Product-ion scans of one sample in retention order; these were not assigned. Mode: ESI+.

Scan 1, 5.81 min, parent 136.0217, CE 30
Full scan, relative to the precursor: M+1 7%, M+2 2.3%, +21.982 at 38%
m/z: 55.0847,58.8683,71.7162,87.9565,88.4429,126.2975,131.4000,136.0210
Intensity: 0.396,0.395,0.380,0.438,0.399,0.454,0.344,1.000

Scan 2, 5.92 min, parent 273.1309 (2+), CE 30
m/z: 60.0816,68.2192,70.0658,84.0811,86.0965,87.1002,97.4215,127.0325,186.1060,187.1082,203.0820,230.0959,273.1299,388.1818
Intensity: 0.068,0.081,0.041,0.050,1.000,0.052,0.045,0.128,0.521,0.046,0.089,0.145,0.066,0.065

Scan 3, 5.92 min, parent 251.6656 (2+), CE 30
m/z: 59.0497,69.0705,70.0656,72.0810,84.0446,84.0810,86.0966,87.1002,95.0849,98.9841,120.0805,129.0658,129.1022,132.1018,145.0287,177.0549,197.1282,197.1636,233.1530,260.1966,370.2439
Intensity: 0.186,0.172,0.092,0.042,0.332,0.571,0.947,0.049,0.043,0.282,0.208,0.097,1.000,0.101,0.048,0.269,0.265,0.041,0.048,0.149,0.071

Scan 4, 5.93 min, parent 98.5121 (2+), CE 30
m/z: 50.2442,53.0393,55.0549,57.9353,70.0205,70.0656,72.0447,72.9376,77.7205,79.0545,81.0701,87.0041,88.0044,96.0093,97.0095,98.5120,113.9635,116.9942,119.9875,131.9742,146.0415,153.1996
Intensity: 0.063,0.071,0.149,0.101,0.072,0.121,0.069,0.089,0.072,0.328,1.000,0.349,0.087,0.087,0.118,0.073,0.247,0.073,0.064,0.122,0.075,0.072

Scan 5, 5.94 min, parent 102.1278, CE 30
m/z: 54.4954,57.0392,70.6056,73.1773,86.2622,90.3815
Intensity: 0.720,0.766,1.000,0.823,0.953,0.854

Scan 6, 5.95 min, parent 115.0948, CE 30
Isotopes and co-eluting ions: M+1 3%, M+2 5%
m/z: 61.4525,64.2744,68.6545,69.3247,90.7010,97.4241,102.3440
Intensity: 0.401,0.492,1.000,0.400,0.482,0.928,0.428

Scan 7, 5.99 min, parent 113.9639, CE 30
m/z: 50.0642,59.4451,69.1290,69.1325,90.3272,97.4206,97.4260
Intensity: 0.400,0.536,1.000,0.614,0.479,0.449,0.782

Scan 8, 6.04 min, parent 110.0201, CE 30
m/z: 56.6617,68.2429,68.2469,81.1422,97.4215,97.4275
Intensity: 0.293,0.757,1.000,0.309,0.673,0.680

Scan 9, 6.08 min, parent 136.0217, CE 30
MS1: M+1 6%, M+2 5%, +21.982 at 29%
m/z: 67.9367,104.0595,105.9387,136.0213
Intensity: 1.000,0.130,0.133,0.509

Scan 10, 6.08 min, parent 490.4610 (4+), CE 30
m/z: 147.0653,166.0616,177.1129,191.0916,209.1407,220.1089,237.1350,455.2486,473.2596,474.2646,479.2127,483.4629,483.7156,572.9073,573.2368,610.2502,610.5986,610.9316,611.2665,615.9183,616.2520,623.9316
Intensity: 0.253,0.283,0.331,0.166,0.224,0.254,0.709,0.544,1.000,0.201,0.203,0.403,0.263,0.368,0.353,0.170,0.839,0.634,0.426,0.472,0.545,0.249

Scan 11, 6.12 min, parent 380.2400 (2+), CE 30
m/z: 70.0656,72.0813,74.0605,86.0966,120.0807,143.1181,144.1213,158.0927,166.0862,171.1127,173.1284,175.1193,215.1026,235.1076,288.2040,295.1877,371.2342,371.7366,401.2877,488.3192,589.3676,590.3708
Intensity: 0.156,0.983,0.111,0.551,0.244,1.000,0.079,0.060,0.089,0.425,0.065,0.215,0.087,0.091,0.070,0.078,0.248,0.083,0.068,0.121,0.574,0.181

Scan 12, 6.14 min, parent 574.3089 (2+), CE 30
m/z: 84.0809,86.0964,112.0871,120.0807,129.1021,200.1398,225.1714,265.1548,296.2088,300.1201,313.2338,368.1930,385.2194,386.2213,506.7636,515.7672,516.2708,574.3092,684.3315,685.3321,755.3687,883.4583
Intensity: 0.328,0.040,0.055,0.368,0.501,0.039,0.087,0.072,0.033,0.024,0.052,0.066,0.305,0.042,0.030,0.082,0.028,1.000,0.168,0.036,0.062,0.051

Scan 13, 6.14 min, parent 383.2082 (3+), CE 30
m/z: 84.0810,88.0394,95.0492,112.0870,118.0862,120.0807,129.1022,151.0752,200.1392,225.1709,242.1963,262.1535,262.6544,270.1925,271.1582,365.1787,377.2049,377.5399,385.2190,386.2213,482.2719,579.3137
Intensity: 0.398,0.245,0.100,0.109,0.106,0.279,1.000,0.112,0.095,0.111,0.101,0.246,0.105,0.140,0.151,0.125,0.456,0.313,0.791,0.100,0.158,0.167

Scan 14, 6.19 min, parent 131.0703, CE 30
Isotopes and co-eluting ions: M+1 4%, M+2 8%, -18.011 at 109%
m/z: 58.7007,66.4701,69.7747,69.7779,87.0181,90.7918,97.4243,100.3893
Intensity: 0.727,0.616,1.000,0.826,0.630,0.666,0.995,0.700

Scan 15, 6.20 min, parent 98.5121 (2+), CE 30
m/z: 53.0392,55.0548,57.0340,58.3210,69.8298,70.0656,71.0496,71.9226,72.9375,79.0546,79.1757,81.0701,87.0041,90.9478,98.5120,113.9638,116.4376,131.9742,185.6416
Intensity: 0.100,0.113,0.068,0.052,0.092,0.155,0.111,0.053,0.127,0.250,0.053,1.000,0.325,0.091,0.095,0.168,0.052,0.117,0.048

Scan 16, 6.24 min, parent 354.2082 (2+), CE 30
m/z: 70.0656,84.0446,86.0965,89.0599,91.0570,103.0391,110.0710,130.0651,150.0551,152.0705,192.4747,197.1281,215.1393,225.0867,251.1498,281.1292,285.0106,291.7617,292.1443,310.1539,352.1979,492.1274
Intensity: 0.336,0.220,1.000,0.138,0.099,0.380,0.324,0.260,0.303,0.258,0.099,0.222,0.253,0.289,0.177,0.277,0.104,0.112,0.128,0.154,0.179,0.103

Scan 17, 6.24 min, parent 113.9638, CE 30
m/z: 52.9195,55.2330,56.2246,60.5331,70.4761,76.7495,79.3441,98.3801
Intensity: 0.737,0.883,0.937,0.778,1.000,0.931,0.755,0.785

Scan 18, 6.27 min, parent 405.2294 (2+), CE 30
m/z: 60.0449,70.0656,86.0966,87.0554,112.0866,120.0806,128.1072,159.0767,173.1284,174.1312,201.1233,227.1134,298.1509,315.1800,538.3007,609.3353,610.3406
Intensity: 0.131,0.144,0.563,0.120,0.075,0.044,0.049,0.060,1.000,0.054,0.313,0.071,0.044,0.042,0.091,0.533,0.169

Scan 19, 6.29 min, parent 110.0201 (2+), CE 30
m/z: 68.3975,97.4214,97.4266,107.1718,152.4913,182.2018
Intensity: 1.000,0.372,0.522,0.288,0.318,0.289

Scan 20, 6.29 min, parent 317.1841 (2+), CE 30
m/z: 70.0656,84.0445,84.0809,86.0965,102.0548,116.0708,120.0806,129.1021,130.0496,132.1018,146.1177,148.0613,225.1223,229.1546,231.1125,285.1761,314.5789,357.2495,387.2036,484.2557,485.2596,561.3977
Intensity: 1.000,0.292,0.399,0.870,0.062,0.044,0.274,0.810,0.052,0.184,0.060,0.061,0.043,0.223,0.195,0.062,0.042,0.133,0.073,0.365,0.070,0.042

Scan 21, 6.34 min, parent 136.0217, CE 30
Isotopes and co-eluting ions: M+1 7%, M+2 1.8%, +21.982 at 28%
m/z: 68.2378,74.0904,97.4253,98.5523,105.0322,136.0217
Intensity: 1.000,0.191,0.602,0.199,0.190,0.498

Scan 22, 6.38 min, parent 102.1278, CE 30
m/z: 56.8699,69.0799,73.9260,74.8098,97.4239
Intensity: 0.290,1.000,0.271,0.348,0.456

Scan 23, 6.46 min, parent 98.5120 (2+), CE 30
m/z: 55.0550,56.9428,57.0340,57.9353,69.0701,69.8284,69.8319,70.0657,71.0269,71.0498,72.9376,79.0545,81.0702,87.0043,88.0043,96.0093,113.9635,131.9744,138.2343,155.3542,192.6953
Intensity: 0.080,0.046,0.060,0.072,0.055,0.059,0.064,0.110,0.055,0.076,0.163,0.202,1.000,0.202,0.054,0.056,0.110,0.091,0.056,0.054,0.065

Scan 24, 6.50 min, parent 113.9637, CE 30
m/z: 52.4912,68.9873,97.3851,97.4220,97.4273,108.3280,111.1476
Intensity: 0.398,1.000,0.368,0.610,0.648,0.402,0.466

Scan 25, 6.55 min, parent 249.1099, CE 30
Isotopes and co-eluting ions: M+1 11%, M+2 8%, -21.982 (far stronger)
m/z: 120.0808,147.0441,161.0966,249.1098
Intensity: 0.039,0.088,0.068,1.000

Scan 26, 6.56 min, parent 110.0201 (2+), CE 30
m/z: 82.1518,91.6930
Intensity: 0.770,1.000

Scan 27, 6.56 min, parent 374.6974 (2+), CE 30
m/z: 70.0656,84.0445,84.0810,86.0965,87.1000,88.0393,102.0549,120.0808,129.1020,132.1018,181.0610,197.1283,199.0707,215.1391,217.0821,229.1547,243.1335,245.0771,276.1698,357.2500,374.6982,504.3177
Intensity: 0.718,0.280,0.221,1.000,0.082,0.348,0.238,0.195,0.533,0.521,0.225,0.199,0.097,0.311,0.526,0.632,0.210,0.283,0.116,0.102,0.084,0.255

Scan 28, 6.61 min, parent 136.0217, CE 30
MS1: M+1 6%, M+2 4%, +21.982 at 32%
m/z: 59.3602,66.2302,76.5460,136.0216
Intensity: 0.454,0.435,0.473,1.000

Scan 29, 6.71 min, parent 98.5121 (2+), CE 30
m/z: 53.0393,53.7918,54.8126,55.0548,57.0341,57.9355,66.0032,68.0971,68.1008,70.0655,71.0497,72.9375,79.0546,81.0701,87.0041,90.9476,97.0097,113.9635,115.9637,131.9742,155.2144,193.3201
Intensity: 0.069,0.060,0.064,0.193,0.090,0.125,0.060,0.141,0.329,0.128,0.085,0.136,0.253,1.000,0.258,0.081,0.082,0.121,0.096,0.148,0.064,0.058

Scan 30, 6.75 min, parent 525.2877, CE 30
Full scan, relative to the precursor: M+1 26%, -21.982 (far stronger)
m/z: 70.0656,86.0965,228.9287,330.3997,412.9576,525.2880
Intensity: 0.011,0.010,0.005,0.007,0.005,1.000

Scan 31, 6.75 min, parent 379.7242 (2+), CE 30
m/z: 67.8851,70.0656,72.0813,86.0965,97.4248,132.1017,241.1293,387.1981,415.1937,486.2648,514.2612,515.2681,599.3474,627.3461,628.3440
Intensity: 0.117,0.077,0.106,1.000,0.077,0.341,0.043,0.097,0.149,0.062,0.205,0.041,0.057,0.151,0.051

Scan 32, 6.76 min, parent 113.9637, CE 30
m/z: 58.8451,64.4273,66.5287,68.3006,68.3045,88.3582,91.5586,91.8293,97.4242
Intensity: 0.239,0.301,0.231,1.000,0.475,0.239,0.253,0.262,0.763

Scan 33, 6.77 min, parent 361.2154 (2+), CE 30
m/z: 70.0656,84.0446,86.0966,87.0998,102.0548,110.0714,141.0656,166.0613,197.1284,201.1229,202.1263,215.1400,225.1228,229.1183,229.1548,230.1210,251.1499,273.1235,330.1924,348.2016,366.2133,479.2938
Intensity: 0.354,0.190,1.000,0.103,0.057,0.270,0.047,0.144,0.300,0.144,0.122,0.166,0.054,0.056,0.247,0.076,0.166,0.080,0.059,0.071,0.221,0.088

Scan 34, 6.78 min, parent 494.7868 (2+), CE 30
m/z: 84.0446,84.0809,86.0965,87.0553,87.0998,90.0549,97.4264,128.1070,129.1021,173.1283,174.1317,201.1232,203.1386,244.1286,450.2634,458.2607,485.7810,486.2813,494.7867,786.4324,788.4530,789.4555
Intensity: 0.049,0.191,0.899,0.120,0.045,0.060,0.046,0.055,0.307,1.000,0.067,0.330,0.118,0.048,0.068,0.047,0.187,0.102,0.065,0.092,0.236,0.088

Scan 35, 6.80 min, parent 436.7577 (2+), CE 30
m/z: 70.0656,84.0811,86.0965,87.0554,120.0807,128.1071,129.1021,173.1284,174.1320,198.1234,201.1231,216.1346,229.1181,229.1545,316.1512,436.7593,444.2831,672.3924,673.3958
Intensity: 0.180,0.150,0.492,0.095,0.056,0.051,0.585,1.000,0.068,0.047,0.428,0.213,0.054,0.194,0.105,0.078,0.042,0.272,0.086

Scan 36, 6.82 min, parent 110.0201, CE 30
m/z: 50.0723,54.9778,61.2034,66.8752,68.9450,70.3025
Intensity: 0.622,0.750,0.827,0.698,0.799,1.000

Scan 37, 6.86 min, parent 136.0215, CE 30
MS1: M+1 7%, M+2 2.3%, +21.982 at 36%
m/z: 50.4375,50.8361,68.6760,97.4245,109.5895,115.2314,136.0215
Intensity: 0.273,0.273,1.000,0.746,0.261,0.270,0.994

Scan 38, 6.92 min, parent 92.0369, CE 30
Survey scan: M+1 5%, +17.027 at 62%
m/z: 67.8383,75.1838,76.6256,79.2306,89.0020
Intensity: 0.307,0.326,0.366,0.314,1.000

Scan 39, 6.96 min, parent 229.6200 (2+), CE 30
m/z: 67.9326,70.0657,84.0811,86.0967,97.4217,98.0511,110.0515,111.0590,118.0666,120.0115,127.5925,131.0745,132.0826,139.0903,139.5919,144.0825,144.5844,153.0879,153.5893,154.0777,162.0930,176.0904
Intensity: 0.211,0.214,0.112,0.096,0.070,0.333,0.260,0.188,0.076,0.047,0.062,0.386,0.090,1.000,0.126,0.702,0.115,0.973,0.167,0.099,0.412,0.130

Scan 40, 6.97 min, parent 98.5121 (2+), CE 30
m/z: 52.7108,53.0392,54.6927,55.0549,57.9354,59.0112,70.0658,70.6046,71.0497,72.9378,75.8484,79.0545,81.0701,87.0040,90.9481,96.0097,96.8357,113.9637,131.9746,137.5842
Intensity: 0.045,0.063,0.045,0.162,0.109,0.043,0.070,0.058,0.080,0.097,0.060,0.242,1.000,0.236,0.070,0.073,0.052,0.112,0.064,0.049

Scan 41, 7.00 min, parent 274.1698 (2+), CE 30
m/z: 58.0419,73.0289,80.0548,89.0598,90.0627,102.0675,124.0807,133.0858,146.0938,148.7432,177.1119
Intensity: 0.091,0.260,0.189,1.000,0.045,0.139,0.068,0.425,0.048,0.044,0.136

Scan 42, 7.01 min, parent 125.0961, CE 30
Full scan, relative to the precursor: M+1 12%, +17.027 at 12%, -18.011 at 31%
m/z: 76.7561
Intensity: 1.000

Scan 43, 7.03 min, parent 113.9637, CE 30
m/z: 57.8871,67.7853,67.7894,94.8154,97.4245
Intensity: 0.160,1.000,0.521,0.176,0.971

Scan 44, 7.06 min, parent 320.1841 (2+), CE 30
m/z: 60.0562,70.0655,86.0965,115.0866,116.0707,120.0807,121.0839,122.0269,158.0921,175.1189,181.1222,205.0985,215.1140,231.1043,232.1404,233.1650,234.1674,261.1592,379.2087,380.2116,526.2753,527.2748
Intensity: 0.045,0.172,1.000,0.056,0.051,0.980,0.067,0.162,0.130,0.159,0.082,0.040,0.063,0.081,0.064,0.276,0.047,0.060,0.465,0.080,0.237,0.065

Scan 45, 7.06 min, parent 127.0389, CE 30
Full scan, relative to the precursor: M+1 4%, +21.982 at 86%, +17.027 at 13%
m/z: 56.4519,66.8672,71.5054,79.1317
Intensity: 0.944,0.911,0.938,1.000

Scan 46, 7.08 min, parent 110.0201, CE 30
m/z: 70.3040,78.9419
Intensity: 1.000,0.833

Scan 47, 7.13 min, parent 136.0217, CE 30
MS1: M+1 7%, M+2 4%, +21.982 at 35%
m/z: 62.5891,68.4860,92.2365,97.4214,97.4271,136.0211
Intensity: 0.205,1.000,0.236,0.255,0.486,0.719

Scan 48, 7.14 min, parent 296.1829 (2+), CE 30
m/z: 58.0420,59.0498,73.0289,80.0547,87.0441,89.0598,102.0675,107.0705,124.0809,133.0859,146.0942,149.0060,177.1116,250.0531
Intensity: 0.075,0.043,0.256,0.173,0.094,1.000,0.088,0.040,0.079,0.498,0.054,0.066,0.098,0.052

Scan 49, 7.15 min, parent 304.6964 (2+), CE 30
m/z: 58.0421,73.0290,80.0547,87.0442,89.0598,102.0675,124.0807,133.0860,155.0993,177.1123,199.1250
Intensity: 0.051,0.139,0.154,0.065,1.000,0.083,0.070,0.504,0.077,0.180,0.051

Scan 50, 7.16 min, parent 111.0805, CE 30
m/z: 67.9627,70.5785,78.7081,97.4215,97.4280
Intensity: 1.000,0.154,0.151,0.375,0.285

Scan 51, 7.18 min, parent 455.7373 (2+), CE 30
m/z: 70.0657,84.0809,86.0967,90.0550,129.1022,130.0650,132.0813,136.0753,144.0807,159.0918,160.0949,187.0867,200.1392,229.1548,240.1340,259.1082,276.1343,288.1340,388.7088,446.7318,516.2800,617.3285
Intensity: 0.237,0.292,0.310,0.610,0.281,0.189,0.112,0.203,0.102,1.000,0.094,0.149,0.114,0.472,0.150,0.208,0.166,0.092,0.081,0.092,0.124,0.086

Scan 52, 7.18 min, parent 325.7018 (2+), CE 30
m/z: 59.0498,70.0657,73.0288,80.0547,87.0441,88.0473,89.0598,98.9841,101.0595,103.0751,113.0600,117.0910,131.0700,133.0859,145.0491,151.0962,155.0993,174.9921,177.1124,267.1801,309.1506,480.0823
Intensity: 0.323,0.072,0.241,0.050,1.000,0.056,0.886,0.330,0.197,0.054,0.055,0.061,0.098,0.471,0.065,0.068,0.057,0.075,0.143,0.058,0.049,0.051

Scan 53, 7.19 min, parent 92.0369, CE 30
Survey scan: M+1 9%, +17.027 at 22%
m/z: 62.0269,89.0019
Intensity: 0.252,1.000

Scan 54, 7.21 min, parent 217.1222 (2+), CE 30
m/z: 55.0549,57.0705,58.9957,60.0814,69.0704,69.4771,76.0220,81.0701,85.0286,86.9900,87.0444,105.0004,109.0649,109.1016,144.1012,162.1126,244.1559,256.1544,258.1727,270.1695,312.2167,313.2193
Intensity: 0.086,0.080,0.428,0.176,0.056,0.078,0.062,0.208,1.000,0.528,0.192,0.302,0.159,0.106,0.066,0.409,0.058,0.102,0.099,0.154,0.453,0.065

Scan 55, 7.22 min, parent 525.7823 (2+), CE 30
m/z: 86.0966,87.0553,88.0393,97.4224,97.4292,110.0713,120.0807,130.0498,141.1023,147.0773,155.1175,183.1133,200.1394,227.1035,228.1343,235.1187,244.1298,353.1131,494.1949,525.7836,823.4327,824.4272
Intensity: 0.990,0.127,0.481,0.327,0.142,0.923,0.168,0.137,0.146,0.120,0.229,0.230,1.000,0.102,0.392,0.120,0.500,0.134,0.109,0.164,0.442,0.202

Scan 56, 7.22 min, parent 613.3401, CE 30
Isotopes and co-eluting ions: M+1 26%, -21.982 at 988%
m/z: 68.0578,68.1452,68.1493,70.0657,613.3408
Intensity: 0.023,0.018,0.052,0.009,1.000

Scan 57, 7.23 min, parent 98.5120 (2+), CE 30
m/z: 53.0391,53.8827,55.0549,57.9354,58.6404,59.2303,67.9814,69.4953,70.0657,71.0495,72.9376,79.0545,81.0701,87.0042,88.0042,97.0093,112.9846,113.9637,116.9935,127.9995,131.9744
Intensity: 0.071,0.051,0.059,0.101,0.044,0.051,0.288,0.050,0.138,0.089,0.102,0.207,1.000,0.182,0.073,0.085,0.051,0.134,0.052,0.045,0.102

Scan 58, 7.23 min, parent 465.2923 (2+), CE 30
m/z: 67.7693,70.0656,72.0812,74.0606,86.0966,97.4224,120.0808,143.1180,161.0920,171.1128,173.1287,189.0869,253.1658,345.2241,380.2397,456.2906,456.7863,458.3083,571.3887,658.4261,759.4714,760.4714
Intensity: 0.278,0.225,1.000,0.165,0.653,0.121,0.085,0.980,0.082,0.489,0.099,0.085,0.122,0.102,0.222,0.196,0.116,0.298,0.117,0.169,0.373,0.133

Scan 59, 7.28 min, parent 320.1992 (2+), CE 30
m/z: 59.0498,68.6509,70.0655,73.0289,86.0968,87.0442,89.0598,97.4217,97.4266,103.0389,103.0753,107.0707,109.0575,131.0705,133.0859,147.0644,155.0986,162.0888,177.1122,202.1077,235.1181,303.1722
Intensity: 0.128,0.112,0.069,0.118,0.056,0.494,1.000,0.054,0.091,0.344,0.071,0.059,0.089,0.150,0.561,0.055,0.060,0.066,0.184,0.055,0.065,0.140

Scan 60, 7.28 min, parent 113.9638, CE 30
m/z: 63.9487,69.2712,77.7372,88.5150,97.4239,97.9723
Intensity: 0.391,1.000,0.375,0.384,0.559,0.362

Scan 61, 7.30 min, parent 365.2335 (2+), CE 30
m/z: 59.0498,68.8731,73.0288,80.0547,86.0966,87.0441,89.0597,102.0678,113.0599,131.0703,133.0858,173.1286,177.1124,221.1390,347.7155
Intensity: 0.048,0.061,0.102,0.069,0.050,1.000,0.566,0.061,0.051,0.091,0.388,0.092,0.132,0.044,0.123

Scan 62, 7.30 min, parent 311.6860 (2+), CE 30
m/z: 59.0497,73.0289,80.0548,85.0285,87.0442,89.0597,103.0389,103.0752,109.0573,129.0540,131.0699,133.0859,147.0652,162.0890,175.0972,177.1118,191.0910,206.1148,228.1274,235.1170,239.1487,283.1750
Intensity: 0.126,0.223,0.050,0.074,0.370,1.000,0.295,0.063,0.078,0.057,0.107,0.439,0.068,0.052,0.042,0.157,0.064,0.083,0.051,0.065,0.044,0.042

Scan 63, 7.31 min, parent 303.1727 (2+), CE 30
m/z: 59.0497,68.2996,69.0706,73.0289,80.0548,87.0441,89.0598,97.4233,102.0676,103.0391,103.0753,109.0571,129.0547,131.0703,133.0858,147.0654,162.0884,177.1127,180.1022,235.1175,303.1724
Intensity: 0.126,0.166,0.041,0.202,0.094,0.407,1.000,0.080,0.051,0.373,0.058,0.130,0.070,0.089,0.421,0.049,0.067,0.167,0.236,0.051,0.051

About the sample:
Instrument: Thermo Scientific Q Exactive Plus
